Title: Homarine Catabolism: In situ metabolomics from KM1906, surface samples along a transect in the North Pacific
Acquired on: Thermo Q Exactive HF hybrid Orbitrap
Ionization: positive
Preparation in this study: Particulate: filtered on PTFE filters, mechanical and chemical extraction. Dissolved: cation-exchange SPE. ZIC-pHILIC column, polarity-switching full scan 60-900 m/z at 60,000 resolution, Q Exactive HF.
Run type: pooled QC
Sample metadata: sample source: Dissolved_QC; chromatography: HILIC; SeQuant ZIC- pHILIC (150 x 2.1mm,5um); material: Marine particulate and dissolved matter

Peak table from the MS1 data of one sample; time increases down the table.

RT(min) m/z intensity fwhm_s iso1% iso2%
19.60 298.910 2.1e4 11 - -
19.60 109.076 1.9e4 6 - -
19.60 232.115 1.9e4 17 - -
19.60 416.374 1.8e4 31 - -
19.60 322.867 1.8e4 27 - -
19.62 475.110 1.9e4 21 - -
19.62 186.197 1.7e4 31 - -
19.63 244.191 6.9e4 490 - -
19.63 89.108 6.8e4 238 - -
19.63 103.087 1.9e4 37 - -
19.63 175.054 1.9e4 14 - -
19.63 124.097 1.8e4 54 - -
19.63 113.060 1.8e4 34 - -
19.63 456.884 1.7e4 6 - -
19.65 101.060 2.1e4 119 - -
19.66 183.102 1.8e4 32 - -
19.66 392.960 1.8e4 24 - -
19.66 148.039 1.7e4 8 - -
19.68 87.067 2.9e4 54 - -
19.68 178.123 2.0e4 7 - -
19.69 75.094 2.0e4 48 - -
19.71 210.930 1.9e4 13 - -
19.71 209.154 1.8e4 8 - -
19.72 358.202 2.3e4 34 - -
19.72 469.115 1.9e4 22 - -
19.72 91.030 1.7e4 10 - -
19.74 129.077 7.4e4 76 - -
19.74 153.077 2.0e4 115 - -
19.74 100.040 1.8e4 16 - -
19.75 181.123 2.1e4 56 - -
19.75 99.075 2.0e4 56 - -
19.75 206.140 1.8e4 18 - -
19.79 198.149 2.2e4 104 - -
19.79 117.139 2.1e4 11 - -
19.80 122.072 2.5e4 90 - -
19.80 229.199 1.9e4 38 - -
19.83 304.248 2.0e4 58 - -
19.85 275.928 2.5e4 17 - -
19.85 502.881 2.0e4 36 - -
19.85 128.082 1.9e4 84 - -
19.86 321.914 2.5e4 136 - -
19.86 210.930 1.9e4 7 - -
19.86 213.278 1.9e4 8 - -
19.88 172.116 1.9e4 40 - -
19.89 479.863 2.0e4 25 - -
19.89 211.170 1.8e4 7 - -
19.89 506.853 1.7e4 5 - -
19.89 198.950 1.7e4 16 - -
19.91 289.249 1.9e4 30 - -
19.92 157.029 3.3e4 83 - -
19.92 218.895 2.0e4 25 - -
19.94 202.144 1.8e4 8 - -
19.94 340.883 1.7e4 18 - -
19.97 261.144 4.0e4 31 - -
19.97 308.886 2.5e4 9 - -
19.97 454.878 2.4e4 7 - -
19.97 353.936 2.1e4 66 - -
19.97 127.087 2.0e4 39 - -
19.97 144.081 1.7e4 20 - -
19.99 111.067 1.0e5 439 - -
19.99 97.040 9.6e4 14 - -
19.99 96.056 8.2e4 10 - -
19.99 85.052 7.9e4 8 - -
19.99 96.045 7.3e4 21 - -
19.99 69.045 5.7e4 14 - -
19.99 123.056 5.6e4 44 - -
19.99 120.056 5.5e4 14 - -
19.99 124.051 4.4e4 126 - -
19.99 127.073 4.3e4 12 - -
19.99 277.098 4.2e4 28 - -
19.99 478.865 3.8e4 29 - -
19.99 113.046 3.6e4 6 - -
19.99 232.114 2.4e4 48 - -
19.99 333.056 2.3e4 59 - -
19.99 108.045 2.2e4 28 - -
19.99 516.819 2.1e4 16 - -
19.99 378.876 2.0e4 22 - -
19.99 434.871 2.0e4 20 - -
19.99 335.979 1.9e4 19 - -
19.99 207.018 1.9e4 41 - -
19.99 126.078 1.9e4 5 - -
19.99 105.070 1.9e4 11 - -
19.99 159.149 1.7e4 29 - -
19.99 174.113 1.7e4 13 - -
20.00 213.078 2.7e4 27 - -
20.00 234.116 2.5e4 22 - -
20.00 97.065 2.2e4 70 - -
20.00 159.065 2.1e4 123 - -
20.00 251.985 1.8e4 35 - -
20.00 209.154 1.7e4 23 - -
20.00 127.075 1.7e4 8 - -
20.02 70.041 2.6e4 26 - -
20.02 304.937 1.7e4 42 - -
20.03 230.175 2.0e4 27 - -
20.03 84.081 1.8e4 15 - -
20.05 186.953 3.9e4 105 - -
20.05 186.197 2.4e4 14 - -
20.05 138.066 2.0e4 19 - -
20.05 304.248 1.9e4 9 - -
20.05 127.062 1.8e4 15 - -
20.05 188.128 1.7e4 41 - -
20.05 101.035 1.7e4 79 - -
20.06 97.051 3.2e4 13 - -
20.06 227.234 2.7e4 53 - -
20.06 98.061 1.9e4 21 - -
20.08 430.900 1.7e4 19 - -
20.09 536.166 2.5e4 127 - -
20.09 156.991 2.3e4 74 - -
20.09 473.113 2.2e4 35 - -
20.09 261.121 2.0e4 30 - -
20.09 274.959 1.7e4 7 - -
20.09 457.880 1.7e4 36 - -
20.11 173.081 1.9e4 44 - -
20.12 453.903 2.0e4 8 - -
20.12 298.910 2.0e4 8 - -
20.14 181.123 1.8e4 18 - -
20.16 175.054 2.1e4 105 - -
20.17 454.878 2.1e4 13 - -
20.17 530.859 1.9e4 14 - -
20.17 174.113 1.8e4 54 - -
20.17 146.926 1.7e4 9 - -
20.17 127.076 1.7e4 17 - -
20.19 124.041 3.7e4 23 - -
20.19 120.072 1.8e4 32 - -
20.19 82.014 1.8e4 62 - -
20.19 217.950 1.7e4 55 - -
20.20 206.140 1.9e4 13 - -
20.22 122.007 6.0e4 156 - -
20.22 274.894 2.6e4 90 - -
20.22 138.066 2.0e4 52 - -
20.23 104.108 2.1e4 36 - -
20.23 227.237 2.0e4 12 - -
20.23 210.930 1.8e4 18 - -
20.23 369.135 1.8e4 67 - -
20.23 265.178 1.7e4 15 - -
20.25 288.014 2.3e4 90 - -
20.25 424.264 2.2e4 20 - -
20.25 164.971 2.1e4 50 - -
20.25 92.071 2.0e4 21 - -
20.25 335.978 1.7e4 15 - -
20.26 140.107 2.1e4 7 - -
20.26 352.937 2.0e4 25 - -
20.26 198.950 1.9e4 16 - -
20.26 125.108 1.9e4 15 - -
20.26 462.147 1.8e4 63 - -
20.26 304.937 1.8e4 16 - -
20.26 430.900 1.8e4 17 - -
20.28 84.045 1.9e4 26 - -
20.29 318.939 3.0e4 29 - -
20.29 172.116 1.7e4 24 - -
20.34 280.900 2.2e4 99 - -
20.36 124.097 2.2e4 41 - -
20.37 214.984 2.2e4 43 - -
20.37 123.117 2.0e4 68 - -
20.37 313.996 1.7e4 15 - -
20.39 173.081 1.7e4 42 - -
20.39 182.027 1.7e4 35 - -
20.42 313.984 1.9e4 44 - -
20.42 119.062 1.7e4 40 - -
20.43 141.139 2.3e4 98 - -
20.43 321.914 1.9e4 52 - -
20.43 397.916 1.8e4 25 - -
20.43 130.958 1.8e4 73 - -
20.43 251.985 1.7e4 10 - -
20.45 77.039 7.1e4 159 - -
20.45 165.068 2.1e4 23 - -
20.45 234.116 1.8e4 6 - -
20.46 136.950 6.2e4 99 - -
20.48 99.075 1.9e4 20 - -
20.48 97.065 1.8e4 44 - -
20.49 120.024 5.8e4 47 - -
20.51 75.094 1.7e4 41 - -
20.53 179.990 1.7e4 22 - -
20.54 353.935 2.2e4 56 - -
20.54 218.896 1.9e4 12 - -
20.54 530.859 1.8e4 9 - -
20.54 122.097 1.8e4 60 - -
20.54 338.909 1.7e4 41 - -
20.54 302.882 1.7e4 8 - -
20.56 315.921 2.5e4 51 - -
20.56 492.325 2.2e4 36 - -
20.57 370.983 4.9e4 145 - -
20.57 113.060 2.0e4 69 - -
20.59 115.051 2.0e4 108 - -
20.59 230.140 2.0e4 44 - -
20.62 227.237 2.1e4 18 - -
20.62 240.143 1.9e4 17 - -
20.62 125.091 1.7e4 31 - -
20.62 416.374 1.7e4 23 - -
20.63 148.112 2.0e4 19 - -
20.63 94.046 1.9e4 8 - -
20.63 362.929 1.8e4 6 - -
20.63 186.197 1.8e4 38 - -
20.66 311.945 4.8e4 119 - -
20.66 208.935 3.7e4 91 - -
20.66 139.988 3.1e4 29 - -
20.66 188.128 1.7e4 37 - -
20.68 230.917 3.6e4 47 - -
20.68 334.961 2.0e4 46 - -
20.68 234.116 1.8e4 7 - -
